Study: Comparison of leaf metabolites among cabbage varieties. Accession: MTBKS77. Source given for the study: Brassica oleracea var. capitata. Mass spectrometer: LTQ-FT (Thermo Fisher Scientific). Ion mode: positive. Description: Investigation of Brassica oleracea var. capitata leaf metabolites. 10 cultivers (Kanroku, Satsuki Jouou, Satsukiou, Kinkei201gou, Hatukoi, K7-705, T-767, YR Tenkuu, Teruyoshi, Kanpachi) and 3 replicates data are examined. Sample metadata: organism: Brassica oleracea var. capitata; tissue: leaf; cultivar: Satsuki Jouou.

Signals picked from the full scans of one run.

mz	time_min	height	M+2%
1127.689	50.11	1.3e4	-
1104.707	50.11	1.1e4	-
1102.637	50.11	1.0e4	-
610.273	50.11	1.0e4	-
1119.654	50.14	1.6e4	-
1107.676	50.14	1.2e4	-
1317.753	50.17	1.6e4	-
512.416	50.17	1.5e4	-
630.191	50.17	1.4e4	-
1065.639	50.17	1.3e4	-
700.464	50.17	1.1e4	-
612.289	50.17	1.1e4	-
1139.733	50.17	8.8e3	-
381.030	50.17	5.9e3	-
716.523	50.20	1.3e4	-
1123.793	50.23	1.2e4	-
740.523	50.26	1.3e4	-
198.185	50.26	8.6e3	-
379.047	50.26	7.9e3	-
308.000	50.29	4.2e4	-
609.270	50.29	2.7e4	-
735.571	50.29	1.3e4	-
727.336	50.29	1.1e4	-
1134.746	50.29	9.8e3	-
496.117	50.29	7.7e3	-
704.209	50.29	7.6e3	-
309.997	50.33	2.9e4	-
1118.763	50.33	1.5e4	-
470.357	50.33	1.5e4	-
223.600	50.33	9.7e3	-
541.281	50.36	2.4e4	-
754.545	50.39	2.2e4	-
1139.693	50.39	1.3e4	-
780.516	50.39	1.1e4	-
309.990	50.39	5.6e3	-
1340.837	50.42	2.9e4	-
570.509	50.42	1.5e4	-
235.165	50.42	1.3e4	-
308.000	50.45	4.4e4	-
1464.121	50.45	3.3e4	53
380.040	50.45	2.7e4	-
468.389	50.45	1.7e4	-
1441.036	50.45	1.5e4	-
770.519	50.45	1.4e4	-
1139.579	50.45	1.4e4	-
758.535	50.45	8.2e3	-
818.915	50.45	7.6e3	-
810.840	50.45	5.3e3	-
733.531	50.48	4.2e4	-
309.997	50.48	3.1e4	-
1176.194	50.48	2.1e4	-
1341.842	50.54	2.4e4	-
1439.018	50.54	8.7e3	-
643.588	50.54	6.5e3	-
726.344	50.60	1.5e4	-
726.299	50.60	7.5e3	-
311.995	50.64	1.3e4	-
704.210	50.64	1.1e4	-
628.170	50.64	9.2e3	-
777.234	50.67	7.8e3	-
1140.620	50.67	6.7e3	-
727.393	50.67	5.5e3	-
1125.614	50.70	1.8e4	-
700.463	50.70	1.1e4	-
758.570	50.73	2.5e4	-
810.400	50.76	3.8e4	-
768.547	50.76	3.0e4	-
930.616	50.76	2.5e4	-
1139.574	50.76	1.4e4	-
641.271	50.76	1.3e4	-
1114.726	50.76	7.1e3	-
376.021	50.79	2.4e4	-
555.175	50.79	1.2e4	-
376.051	50.79	1.1e4	-
1127.689	50.79	1.0e4	-
1126.611	50.79	6.4e3	-
589.483	50.83	4.1e4	-
699.460	50.83	1.7e4	-
1359.810	50.83	1.7e4	-
657.265	50.83	1.1e4	-
359.749	50.83	1.1e4	-
1120.652	50.83	7.3e3	-
382.029	50.86	3.4e4	-
751.536	50.86	2.2e4	-
1186.182	50.86	1.4e4	-
1125.760	50.86	9.2e3	-
249.206	50.86	8.8e3	-
726.507	50.89	4.4e4	-
236.182	50.89	3.2e4	-
629.193	50.89	2.6e4	-
430.371	50.89	1.5e4	-
794.505	50.89	1.1e4	-
223.596	50.89	9.6e3	-
726.479	50.89	8.8e3	-
810.956	50.89	6.6e3	-
773.519	50.92	2.5e4	-
736.492	50.92	1.4e4	-
640.287	50.92	9.2e3	-
556.173	50.92	7.7e3	-
308.000	50.95	3.9e4	-
768.525	50.95	2.2e4	-
1122.645	50.95	1.7e4	-
378.018	50.95	1.7e4	-
931.620	50.95	1.4e4	-
789.491	50.95	1.3e4	-
768.582	50.95	1.2e4	-
309.997	50.98	3.2e4	-
1125.723	50.98	1.9e4	-
235.165	50.98	1.3e4	-
235.186	50.98	1.2e4	-
811.375	50.98	9.4e3	-
1015.500	50.98	8.3e3	-
609.270	51.01	2.8e4	-
497.111	51.01	9.8e3	-
628.170	51.01	7.7e3	-
828.657	51.04	3.3e4	-
811.920	51.04	2.3e4	-
818.413	51.04	1.7e4	-
1021.767	51.04	1.1e4	-
381.035	51.07	5.0e4	-
1317.754	51.07	1.9e4	-
727.511	51.07	1.6e4	-
1185.677	51.07	1.5e4	-
380.043	51.07	1.4e4	-
1107.675	51.07	1.3e4	-
774.521	51.07	6.8e3	-
810.900	51.10	2.6e4	-
377.048	51.10	1.6e4	-
702.536	51.10	9.5e3	-
1126.620	51.10	7.3e3	-
381.028	51.13	6.3e3	-
726.299	51.16	8.5e3	-
336.326	51.19	4.5e4	-
308.000	51.19	3.9e4	-
726.377	51.19	2.0e4	-
609.238	51.19	1.4e4	-
1119.767	51.19	1.0e4	-
266.233	51.23	1.8e4	-
1104.703	51.23	1.2e4	-
381.030	51.23	1.1e4	-
610.215	51.23	8.9e3	-
382.029	51.26	3.3e4	-
735.572	51.26	1.1e4	-
1101.769	51.26	9.7e3	-
810.939	51.26	9.3e3	-
382.038	51.26	8.1e3	-
1176.696	51.29	3.3e4	-
658.510	51.29	2.1e4	-
1036.777	51.29	1.5e4	-
726.344	51.29	1.4e4	-
778.229	51.29	1.1e4	-
1139.617	51.29	8.7e3	-
223.596	51.29	7.2e3	-
1340.837	51.32	3.1e4	-
1464.121	51.32	3.1e4	-
732.500	51.32	1.9e4	-
1085.694	51.32	1.5e4	-
885.553	51.35	1.4e4	-
612.208	51.35	1.1e4	-
1065.637	51.38	1.2e4	-
925.272	51.38	1.1e4	-
1044.850	51.38	1.0e4	-
609.315	51.38	7.1e3	-
1124.721	51.41	4.6e4	-
732.593	51.41	3.1e4	-
1124.796	51.41	9.7e3	-
725.527	51.41	5.9e3	-
308.000	51.44	4.2e4	-
1176.195	51.44	2.3e4	-
614.483	51.44	1.4e4	-
1140.579	51.44	1.4e4	-
223.600	51.44	1.3e4	-
308.004	51.44	5.7e3	-
754.545	51.48	2.4e4	-
1466.129	51.48	1.5e4	-
703.213	51.51	1.8e4	-
1177.697	51.51	1.7e4	-
733.504	51.51	9.7e3	-
1118.792	51.51	9.1e3	-
810.610	51.51	8.7e3	-
376.051	51.54	1.3e4	-
469.354	51.57	2.5e4	-
726.377	51.57	2.3e4	-
379.044	51.57	1.5e4	-
311.001	51.57	9.3e3	-
1102.613	51.57	8.4e3	-
998.290	51.60	1.2e4	-
811.379	51.60	9.8e3	-
377.032	51.63	1.8e4	-
1014.499	51.63	1.3e4	-
842.716	51.63	1.2e4	-
1318.761	51.66	1.1e4	-
307.994	51.66	8.2e3	-
381.035	51.69	5.1e4	-
309.997	51.69	3.4e4	-
570.458	51.69	2.2e4	-
1316.745	51.69	2.0e4	-
1118.650	51.69	1.6e4	-
1139.693	51.69	1.4e4	-
810.958	51.69	6.9e3	-
641.271	51.72	1.8e4	-
796.594	51.72	1.6e4	-
1123.793	51.72	1.6e4	-
470.357	51.72	1.3e4	-
1123.826	51.72	1.0e4	-
657.266	51.72	8.4e3	-
727.397	51.72	7.4e3	-
308.000	51.75	4.6e4	-
376.021	51.75	2.8e4	-
378.018	51.78	2.5e4	-
780.526	51.78	1.8e4	-
311.994	51.78	1.3e4	-
497.111	51.78	1.0e4	-
556.173	51.78	9.1e3	-
1102.637	51.78	7.3e3	-
609.315	51.78	6.8e3	-
999.558	51.81	4.3e4	-
1315.740	51.81	2.2e4	-
643.587	51.81	1.6e4	-
709.481	51.81	1.6e4	-
379.028	51.81	1.6e4	-
1118.764	51.81	1.4e4	-
1495.735	51.81	1.4e4	-
1101.613	51.81	1.1e4	-
609.269	51.84	2.3e4	-
810.455	51.84	6.5e3	-
391.273	51.87	1.0e4	-
382.029	51.90	3.6e4	-
1231.748	51.90	1.4e4	-
1102.615	51.90	1.1e4	-
1450.950	51.90	1.0e4	-
377.025	51.90	6.3e3	-
842.626	51.93	2.0e4	-
235.186	51.93	1.6e4	-
708.469	51.93	1.1e4	-
309.003	51.93	9.4e3	-
726.345	51.96	2.0e4	-
610.270	51.96	1.5e4	-
924.272	51.96	1.4e4	-
810.938	51.96	1.3e4	-
311.995	51.96	1.3e4	-
778.231	51.96	7.9e3	-
1140.732	51.96	7.8e3	-
309.997	51.99	3.4e4	-
526.431	51.99	2.4e4	-
961.586	52.02	4.3e4	-
378.048	52.02	1.2e4	-
1445.404	52.02	1.0e4	-
379.047	52.02	9.3e3	-
308.000	52.05	4.6e4	-
382.029	52.05	3.9e4	-
378.018	52.05	2.3e4	-
625.276	52.05	2.3e4	-
776.233	52.05	2.2e4	-
1280.718	52.05	1.0e4	-
1000.291	52.05	1.0e4	-
702.214	52.08	4.5e4	-
1280.216	52.08	1.8e4	-
956.574	52.08	1.7e4	-
377.046	52.08	1.6e4	-
1065.639	52.08	1.5e4	-
1016.499	52.08	1.1e4	-
1318.760	52.08	9.5e3	-
726.299	52.08	9.3e3	-
843.628	52.11	1.3e4	-
541.280	52.11	1.1e4	-
939.606	52.11	1.1e4	-
612.289	52.11	8.7e3	-
236.186	52.14	1.7e4	-
977.559	52.14	1.2e4	-
615.511	52.14	9.7e3	-
237.187	52.14	9.2e3	-
1369.384	52.17	2.6e4	-
482.405	52.17	1.9e4	-
249.206	52.17	8.3e3	-
957.664	52.17	7.2e3	-
811.401	52.20	1.7e4	-
1443.409	52.20	1.5e4	-
1123.824	52.20	8.8e3	-
716.230	52.20	7.5e3	-
309.997	52.23	2.8e4	-
376.021	52.23	2.2e4	-
851.253	52.23	1.8e4	-
352.321	52.23	1.7e4	-
539.623	52.26	1.4e4	-
1139.575	52.29	2.1e4	-
469.400	52.29	2.0e4	-
1125.760	52.29	1.2e4	-
709.481	52.29	1.0e4	-
1125.542	52.29	7.5e3	-
497.111	52.32	1.1e4	-
614.484	52.32	9.3e3	-
1120.656	52.32	7.1e3	-
864.655	52.35	1.8e4	-
925.272	52.35	1.3e4	-
842.694	52.35	1.2e4	-
1101.633	52.35	1.2e4	-
628.172	52.35	1.0e4	-
657.265	52.35	9.1e3	-
540.591	52.35	5.6e3	-
469.354	52.38	2.4e4	-
842.653	52.38	1.6e4	-
1123.506	52.38	1.3e4	-
1219.778	52.38	9.6e3	-
1372.380	52.40	1.9e4	-
269.809	52.40	1.1e4	-
727.395	52.43	9.1e3	-
1019.747	52.43	8.3e3	-
824.544	52.43	7.5e3	-
309.998	52.46	2.8e4	-
800.537	52.46	2.7e4	-
794.537	52.46	2.3e4	-
778.511	52.48	1.9e4	-
1495.739	52.48	1.5e4	-
1127.692	52.48	1.5e4	-
777.233	52.48	1.2e4	-
865.657	52.48	9.6e3	-
777.552	52.51	1.8e4	-
1107.676	52.51	1.7e4	-
1199.191	52.51	1.5e4	-
1089.523	52.51	1.3e4	-
381.041	52.51	7.2e3	-
724.341	52.51	6.5e3	-
1141.701	52.51	6.0e3	-
794.560	52.53	2.1e4	-
1384.399	52.53	1.4e4	-
808.595	52.53	1.4e4	-
801.541	52.53	7.7e3	-
1105.607	52.53	7.6e3	-
608.272	52.56	3.8e4	-
1385.826	52.56	3.1e4	44
794.597	52.56	1.4e4	-
704.210	52.56	1.3e4	-
794.616	52.56	7.7e3	-
799.497	52.56	6.6e3	-
1065.639	52.58	1.2e4	-
1146.327	52.58	8.4e3	-
615.478	52.58	7.2e3	-
1215.567	52.61	3.0e4	-
380.025	52.61	1.0e4	-
794.506	52.61	8.9e3	-
493.100	52.61	5.7e3	-
608.307	52.63	3.8e4	-
655.277	52.63	1.4e4	-
308.001	52.66	4.4e4	-
1213.578	52.66	1.8e4	-
727.347	52.66	1.6e4	-
1125.760	52.66	1.2e4	-
795.541	52.66	1.2e4	-
629.274	52.66	1.2e4	-
607.325	52.66	1.1e4	-
1373.380	52.66	9.3e3	-
1119.768	52.66	8.0e3	-
377.025	52.66	7.7e3	-
658.510	52.66	7.4e3	-
382.038	52.66	5.4e3	-
382.029	52.68	3.1e4	-
309.997	52.68	2.8e4	-
815.508	52.68	2.5e4	-
1199.691	52.68	1.5e4	-
470.357	52.68	1.4e4	-
556.173	52.68	1.1e4	-
1450.952	52.68	8.9e3	-
810.453	52.68	8.2e3	-
1084.661	52.68	7.2e3	-
1140.579	52.71	1.5e4	-
1140.699	52.71	1.3e4	-
555.175	52.71	1.3e4	-
852.249	52.71	1.1e4	-
790.248	52.71	9.4e3	-
1072.312	52.71	7.8e3	-
496.117	52.71	7.5e3	-
629.208	52.71	5.7e3	-
308.000	52.74	4.0e4	-
842.634	52.74	1.1e4	-
1124.510	52.74	1.0e4	-
1123.825	52.74	8.5e3	-
656.279	52.74	7.4e3	-
1123.534	52.76	3.1e4	38
378.018	52.76	1.8e4	-
727.336	52.76	1.6e4	-
235.186	52.76	1.3e4	-
641.271	52.76	1.3e4	-
842.696	52.76	1.1e4	-
1368.384	52.79	2.3e4	-
397.383	52.79	1.5e4	-
1119.654	52.79	1.0e4	-
1101.634	52.79	8.2e3	-
266.232	52.81	1.6e4	-
359.751	52.81	1.2e4	-
999.290	52.81	9.1e3	-
1105.577	52.81	7.0e3	-
494.121	52.84	1.1e4	-
811.376	52.84	1.1e4	-
382.029	52.86	2.9e4	-
816.640	52.86	1.6e4	-
541.280	52.86	9.8e3	-
810.938	52.86	9.8e3	-
223.595	52.86	9.7e3	-
1443.408	52.86	9.0e3	-
